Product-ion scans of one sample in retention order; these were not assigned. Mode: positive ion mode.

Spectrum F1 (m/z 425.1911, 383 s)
Top, > 50 %: [407.1759, 425.1885]
Mid, 5–20 %: [174.9355, 192.9481, 210.9563, 228.9646, 330.1965, 389.1666, 408.1794, 409.1801]
Low, ≤ 5 %: [85.0247, 157.0776, 157.1031, 203.9144, 224.8941, 241.9686, 243.1046, 260.9171, 265.1219, 269.9139, 293.1930, 299.9035, 311.1922, 321.2513, 366.8673, 375.1591, 377.1636, 389.2699, 393.1625, 398.8602, 403.1407, 407.3198, 408.2430, 408.4612, 411.1823, 423.2022]

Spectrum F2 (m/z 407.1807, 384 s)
Top, > 50 %: [407.1782]
High, 20–50 %: [241.9370, 316.8513, 386.8909, 390.1750]
Mid, 5–20 %: [192.9426, 193.9481, 199.1118, 232.9347, 256.8576, 261.1263, 263.0810, 265.1902, 291.1552, 299.1969, 311.1891, 312.1844, 319.2158, 321.1396, 326.1656, 327.3835, 332.8533, 344.1906, 357.1415, 365.1723, 366.8718, 368.8616, 368.8850, 388.8866, 389.1723, 389.8718, 391.8680, 393.1688, 396.2054, 405.1707, 405.2604]

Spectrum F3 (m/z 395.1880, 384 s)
Top, > 50 %: [309.2789]
Mid, 5–20 %: [174.0949, 309.8709, 317.0322, 325.2393, 328.8342, 330.8351, 333.2411, 333.6537, 346.8759, 353.2095, 368.8612, 370.0265, 381.0427, 384.9524, 388.0231, 388.1961, 393.2077, 393.2592]
Low, ≤ 5 %: [341.1667]

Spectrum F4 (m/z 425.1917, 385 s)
Top, > 50 %: [407.1754, 425.1900]
Mid, 5–20 %: [174.9388, 192.9527, 272.8860, 283.1943, 311.1892, 317.2044, 329.8830, 352.3796, 369.8732, 389.1674, 390.1631, 410.4604]
Low, ≤ 5 %: [90.9723, 200.0173, 211.9617, 222.9057, 228.9698, 253.2209, 272.9138, 277.1047, 295.1848, 313.8189, 325.3352, 350.8677, 372.1652, 375.0280, 390.2488, 402.1120, 405.3181, 408.2142, 409.1818, 409.2992, 411.3106, 423.2688]

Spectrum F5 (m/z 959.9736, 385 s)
Top, > 50 %: [959.9596]
High, 20–50 %: [727.8199]
Mid, 5–20 %: [233.0692, 277.0881, 301.0455, 321.1756, 356.8304, 391.1953, 540.0292, 597.2539, 602.4582, 619.2208, 641.1161, 651.0618, 659.3654, 682.0242, 704.4429, 716.0250, 718.8226, 727.2841, 732.2111, 760.7119, 761.9156, 762.6217, 762.6794, 789.9922, 834.5123, 863.4874, 880.9531, 900.2817, 911.4277, 935.5582, 956.6345, 957.0585, 957.5444, 957.6508]

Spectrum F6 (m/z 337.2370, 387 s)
Top, > 50 %: [337.2331]
Mid, 5–20 %: [166.9310, 179.0755, 258.9108, 266.1619, 272.9015, 297.8963, 303.3018, 306.0570, 307.8917, 308.2398, 312.9863, 315.9160, 324.0492, 326.8712, 335.1796, 335.2502]
Low, ≤ 5 %: [172.0891, 243.8590, 321.3758]

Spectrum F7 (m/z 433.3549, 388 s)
Top, > 50 %: [309.2780]
High, 20–50 %: [310.2795]
Mid, 5–20 %: [133.0913, 151.1087, 152.1011, 163.1509, 184.9390, 203.0856, 206.0750, 212.8665, 233.0837, 245.1822, 250.1125, 292.0307, 322.8813, 323.1944, 327.2818, 334.9270, 340.2386, 367.1843, 389.9912, 397.1866, 415.1782, 415.3349, 415.3670, 431.2802, 431.7869]
Low, ≤ 5 %: [179.1428, 309.0180, 309.7276, 386.8875, 387.2659, 412.3096, 414.8802, 416.3425, 433.3517]

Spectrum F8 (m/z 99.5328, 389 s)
Top, > 50 %: [88.0236]
High, 20–50 %: [79.0198, 97.0287]
Mid, 5–20 %: [74.9760, 78.0064]

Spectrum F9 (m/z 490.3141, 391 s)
Top, > 50 %: [490.3116]
Low, ≤ 5 %: [89.0592, 93.8578, 133.0858, 153.1366, 232.1326, 233.0723, 235.1468, 241.1417, 253.2221, 257.2491, 260.2603, 283.1630, 284.1786, 298.1686, 298.8773, 299.9000, 323.3817, 347.1284, 373.2184, 377.2120, 408.8033, 432.3731, 461.1781, 465.2855, 479.8159, 480.3167, 483.1216, 487.2436, 487.3067, 487.7970, 487.8432, 488.2614, 488.3108, 488.3378, 488.3855]

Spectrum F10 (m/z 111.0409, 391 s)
Top, > 50 %: [88.0245]
High, 20–50 %: [79.0185]
Mid, 5–20 %: [74.9917, 109.0351]

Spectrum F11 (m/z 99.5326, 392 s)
Top, > 50 %: [88.0243]
High, 20–50 %: [79.0197]
Mid, 5–20 %: [82.0166, 97.0314]
Low, ≤ 5 %: [90.9213, 91.0265]

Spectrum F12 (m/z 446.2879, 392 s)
Top, > 50 %: [446.2834]
Mid, 5–20 %: [443.7802, 444.7796]
Low, ≤ 5 %: [89.0541, 89.0827, 117.0917, 133.0861, 191.1962, 198.9029, 199.0983, 226.8957, 237.0349, 239.0917, 240.1079, 243.0867, 268.9391, 271.9275, 285.1711, 292.3407, 332.2552, 338.8900, 400.3143, 415.1762, 417.7222, 418.8389, 421.7653, 424.1946, 438.6984, 443.2718, 444.2784, 444.3650]

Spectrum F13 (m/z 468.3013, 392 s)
Top, > 50 %: [468.2956]
Mid, 5–20 %: [89.0601, 133.0804, 145.0188, 195.1182, 210.1196, 231.9464, 240.1586, 255.2347, 283.1740, 284.9233, 288.8142, 292.8088, 293.8964, 301.2703, 321.8642, 323.8815, 371.0552, 372.3839, 373.9087, 376.8121, 402.3268, 404.3127, 411.1815, 430.8408, 432.7733, 439.2173, 442.1981, 446.2396, 446.8470, 448.8369, 460.9898, 463.2589, 465.3031, 465.7948, 466.2931]

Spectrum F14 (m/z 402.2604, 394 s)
Top, > 50 %: [399.7543, 400.2505, 402.2650]
High, 20–50 %: [253.2138, 332.8484, 336.3356, 384.0154]
Mid, 5–20 %: [203.0453, 207.0531, 240.9867, 257.2576, 285.0935, 295.8441, 306.1962, 314.8452, 322.2292, 336.8813, 359.2517, 362.0706, 368.8714, 370.8663, 375.2140, 376.6931, 378.9782, 379.1535, 382.3426, 383.0364, 390.2891, 392.1663, 399.2604, 400.1946, 400.3673]

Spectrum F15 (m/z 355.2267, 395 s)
Top, > 50 %: [355.2234]
Mid, 5–20 %: [207.0571, 233.0690, 249.1174, 251.0771, 277.0934, 331.3029, 333.2066]
Low, ≤ 5 %: [133.1028, 187.0301, 189.0415, 205.0908, 220.9321, 226.0616, 226.0997, 240.9202, 259.0890, 260.9156, 261.1743, 266.8617, 275.1064, 277.8958, 303.1140, 307.1003, 308.9068, 320.8561, 321.1226, 321.2134, 326.9129, 332.6740, 333.7192, 339.7287, 347.1353, 353.2778]

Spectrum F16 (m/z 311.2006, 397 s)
Top, > 50 %: [311.1994]
Mid, 5–20 %: [207.0591, 227.1069, 233.0714, 289.1824, 295.1079]
Low, ≤ 5 %: [151.1094, 161.0678, 163.0241, 167.1783, 189.0445, 205.0918, 208.8757, 215.0567, 225.0650, 225.8898, 243.1608, 245.8700, 247.0854, 251.0852, 251.2491, 261.9179, 277.0907, 289.6827, 290.1837, 291.9034, 292.9081, 297.0898, 303.1245, 309.1914]

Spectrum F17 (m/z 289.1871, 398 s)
Top, > 50 %: [289.1859]
Mid, 5–20 %: [160.0554, 161.0622, 183.0784, 205.0917, 223.1502, 233.0694, 235.0629, 239.9320, 255.2046, 264.8525, 277.0927, 287.1000]
Low, ≤ 5 %: [103.0391, 189.0407, 207.0515, 208.0609, 227.1947, 228.0989, 231.0586, 244.1667, 251.0818, 252.0920, 253.1491, 267.1746, 271.1548, 278.1041]

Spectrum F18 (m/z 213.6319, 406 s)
Top, > 50 %: [167.0231, 202.1221]
High, 20–50 %: [117.9984, 131.0006, 149.0101, 193.1185, 203.1278]
Mid, 5–20 %: [82.9830, 94.0740, 97.0735, 98.1138, 135.1131, 159.0988, 165.9236, 166.9802, 185.0356, 197.0655]
Low, ≤ 5 %: [144.0328]

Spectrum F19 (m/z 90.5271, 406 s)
Top, > 50 %: [88.0236]

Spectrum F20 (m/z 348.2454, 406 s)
Top, > 50 %: [348.2419]
High, 20–50 %: [223.0512, 311.1863, 329.1940]
Mid, 5–20 %: [81.0664, 109.1013, 112.0280, 131.0003, 167.0216, 219.2113, 227.0440, 230.1381, 231.1347, 237.2223, 243.8597, 255.2363, 293.1790, 311.2601]
Low, ≤ 5 %: [85.1024, 149.0157, 149.0305, 150.0291, 226.2170, 227.0900, 230.1145, 244.1413, 293.2407, 295.8658, 312.1938, 327.9190, 329.2673, 330.2086, 331.2327, 331.2896, 332.2580, 341.4132]

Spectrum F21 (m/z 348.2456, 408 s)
Top, > 50 %: [113.0992, 242.9031, 243.9089, 287.1610, 302.8827, 312.8731, 329.8817, 332.2648, 332.3060, 335.2067, 338.8644, 338.8886]
High, 20–50 %: [230.9076, 304.8673, 331.2278, 339.8921]

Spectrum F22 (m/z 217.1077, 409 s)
Top, > 50 %: [217.1056]
High, 20–50 %: [174.9716]
Mid, 5–20 %: [150.1294, 161.1363, 163.0984, 201.0678, 202.0999, 207.0622, 208.9719]
Low, ≤ 5 %: [95.0244]

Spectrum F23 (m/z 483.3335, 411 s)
Top, > 50 %: [483.3277]
Mid, 5–20 %: [162.0660, 233.0694, 363.1945, 367.7051, 406.8094, 416.0150, 471.7655]
Low, ≤ 5 %: [95.0865, 99.0475, 123.1099, 207.0587, 221.1264, 250.9372, 253.0323, 264.9097, 269.2443, 281.2177, 281.2452, 307.2233, 360.2426, 363.8352, 371.0327, 379.1549, 384.2965, 392.8360, 397.8695, 439.2153, 444.9573, 456.8023, 467.3031, 472.6628, 481.3062, 481.3956, 481.5233]

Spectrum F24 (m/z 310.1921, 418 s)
Top, > 50 %: [310.1882]
High, 20–50 %: [205.0912, 251.0818]
Mid, 5–20 %: [145.0219, 174.0692, 175.1355, 206.1503, 231.9571, 232.9369, 249.1514, 252.9238, 255.2315, 256.2328, 259.0350, 270.2504, 271.1190, 281.8952, 285.1747, 288.0298, 299.9051, 304.1243, 307.1765]

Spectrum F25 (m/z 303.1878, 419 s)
Top, > 50 %: [303.1870]
High, 20–50 %: [285.1747]
Mid, 5–20 %: [121.1051, 179.1086, 227.0557, 251.1745, 267.1657, 268.1713]
Low, ≤ 5 %: [243.1205, 284.1691]

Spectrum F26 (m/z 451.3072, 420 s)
Top, > 50 %: [255.2304, 451.3051]
Mid, 5–20 %: [256.2316, 257.2396, 272.1677, 355.2192, 369.3003, 370.3040, 435.3359]
Low, ≤ 5 %: [183.0766, 183.1367, 194.9082, 205.0909, 215.1030, 255.2812, 263.0390, 269.2421, 304.9037, 354.7970, 366.1791, 404.8336, 406.8430, 413.2058, 424.8254, 427.4905, 445.3359, 449.2698, 449.3474]

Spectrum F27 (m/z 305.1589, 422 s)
Top, > 50 %: [305.1580]
Mid, 5–20 %: [95.0511, 264.2090, 303.1574, 303.1922]
Low, ≤ 5 %: [237.0894, 245.1009]

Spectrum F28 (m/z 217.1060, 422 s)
Top, > 50 %: [217.1065]
Mid, 5–20 %: [91.0525, 97.0992, 116.0328, 149.0122, 178.1090, 185.0312, 198.1362, 198.9632, 206.1227, 215.1480]
Low, ≤ 5 %: [105.0812, 214.8812]

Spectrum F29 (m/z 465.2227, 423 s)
Top, > 50 %: [465.2213]
High, 20–50 %: [403.2746]
Mid, 5–20 %: [167.0808, 207.0596, 210.1162, 230.0021, 245.8765, 251.1673, 253.1877, 255.2344, 255.8851, 269.1899, 272.1937, 287.1830, 288.1870, 292.9031, 297.2136, 301.7632, 309.3479, 338.8857, 348.8870, 352.1774, 359.2450, 361.2776, 374.2656, 383.3152, 385.2593, 387.2903, 392.8270, 404.2780, 432.8043, 444.2423, 445.9896, 446.8415, 449.2408, 463.3022]

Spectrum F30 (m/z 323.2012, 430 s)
Top, > 50 %: [110.1073, 153.0618, 183.0850, 207.0571, 233.0607, 237.0497, 242.1174, 243.9358, 251.0841, 277.0941, 279.0959, 295.1040, 301.1872, 321.1234, 321.2346]
High, 20–50 %: [95.0855, 149.1317, 161.0638, 161.9902, 185.1500, 212.8625, 221.0869, 248.9911, 281.2411, 321.2852]
Mid, 5–20 %: [239.7964]

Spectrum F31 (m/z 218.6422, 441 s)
Top, > 50 %: [131.0024, 149.0124, 217.1059]
High, 20–50 %: [91.0541, 95.0864, 98.9725, 123.1164, 135.1202, 167.0261, 173.0517, 185.0491, 198.1313, 201.9307, 207.1313]
Mid, 5–20 %: [97.0617, 113.0935, 122.9868, 168.0231, 169.0181, 199.0643, 201.9814, 207.2130]
Low, ≤ 5 %: [200.9193]

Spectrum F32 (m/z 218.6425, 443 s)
Top, > 50 %: [167.0300, 200.9201, 217.1035]
High, 20–50 %: [93.0699, 100.9901, 109.1020, 112.9898, 149.0199, 153.0057, 201.1281, 207.1336]

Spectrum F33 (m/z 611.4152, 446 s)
Top, > 50 %: [611.4121]
Mid, 5–20 %: [309.2906, 310.9112, 311.3005, 341.8659, 427.2063, 435.8447]
Low, ≤ 5 %: [133.0835, 233.0738, 273.1841, 283.2623, 284.2592, 299.0784, 309.1790, 359.8600, 408.8308, 446.2037, 469.8074, 484.4739, 486.7809, 518.2856, 523.5859, 526.3333, 547.0965, 565.3739, 567.2735, 571.1627, 571.2870, 579.1295, 581.6645, 607.2719, 607.4032, 608.3899, 608.4608, 609.3365, 609.4320]

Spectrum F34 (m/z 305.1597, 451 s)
Top, > 50 %: [305.1571]
Mid, 5–20 %: [194.1323, 207.0578, 251.9066, 257.0699, 272.1681]
Low, ≤ 5 %: [137.1290, 300.9198, 302.0556]

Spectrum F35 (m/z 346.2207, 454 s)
Top, > 50 %: [346.2239]
High, 20–50 %: [175.0890, 183.0745, 277.1005, 283.2608]
Mid, 5–20 %: [227.1022, 228.8603, 229.9720, 233.0527, 233.0789, 254.8666, 275.0872, 288.1301, 321.1236, 327.2051, 342.2903]
Low, ≤ 5 %: [228.8846]

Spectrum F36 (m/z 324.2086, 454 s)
Top, > 50 %: [183.0804, 233.0717, 283.2632]
High, 20–50 %: [152.0559, 162.0644, 189.0417, 196.0924, 204.0897, 205.0933, 207.0597, 259.0869, 262.9007, 277.0970, 279.1276, 281.2401, 284.2632, 284.2864, 288.9374, 301.1814, 321.1118]
Mid, 5–20 %: [139.0515, 238.2652, 251.0904, 264.1535, 267.9323, 279.0991, 285.2629, 295.0992, 320.8816, 321.1666]

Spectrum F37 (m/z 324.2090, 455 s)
Top, > 50 %: [277.1045, 324.2084]
High, 20–50 %: [205.0926, 283.2626, 303.1848]
Mid, 5–20 %: [139.0540, 189.0497, 196.0838, 196.9511, 204.0843, 207.0549, 213.0436, 284.2729, 307.9172, 316.9486, 321.1226, 322.2568, 322.2964]

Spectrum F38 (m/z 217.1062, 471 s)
Top, > 50 %: [217.1051]
Mid, 5–20 %: [193.9835]

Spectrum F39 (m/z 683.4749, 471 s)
Top, > 50 %: [683.4697]
Mid, 5–20 %: [149.1654, 297.2836, 483.2131]
Low, ≤ 5 %: [231.1794, 311.2909, 336.3043, 337.2950, 349.1859, 372.8680, 457.7532, 466.6933, 604.2397, 610.7444, 616.7147, 620.7444, 627.7267, 633.3272, 636.7217, 637.7548, 649.6650, 661.6384, 666.7014, 666.7464, 672.1547, 680.4847, 681.4756]

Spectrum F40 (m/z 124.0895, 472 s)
Top, > 50 %: [124.0887]
High, 20–50 %: [123.0911]

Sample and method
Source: Homo sapiens
Mass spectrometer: maXis
Preparation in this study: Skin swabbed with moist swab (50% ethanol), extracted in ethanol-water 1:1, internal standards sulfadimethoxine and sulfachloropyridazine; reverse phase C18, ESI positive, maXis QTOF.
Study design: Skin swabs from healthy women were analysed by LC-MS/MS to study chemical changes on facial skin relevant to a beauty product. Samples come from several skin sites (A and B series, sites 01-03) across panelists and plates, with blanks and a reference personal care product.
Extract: ethanol-water 1:1
Material: facial skin swab
Clinical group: healthy
Method: C18 reverse phase, ESI positive, maXis
Data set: Shiseido skin samples
Keywords: skin, beauty products
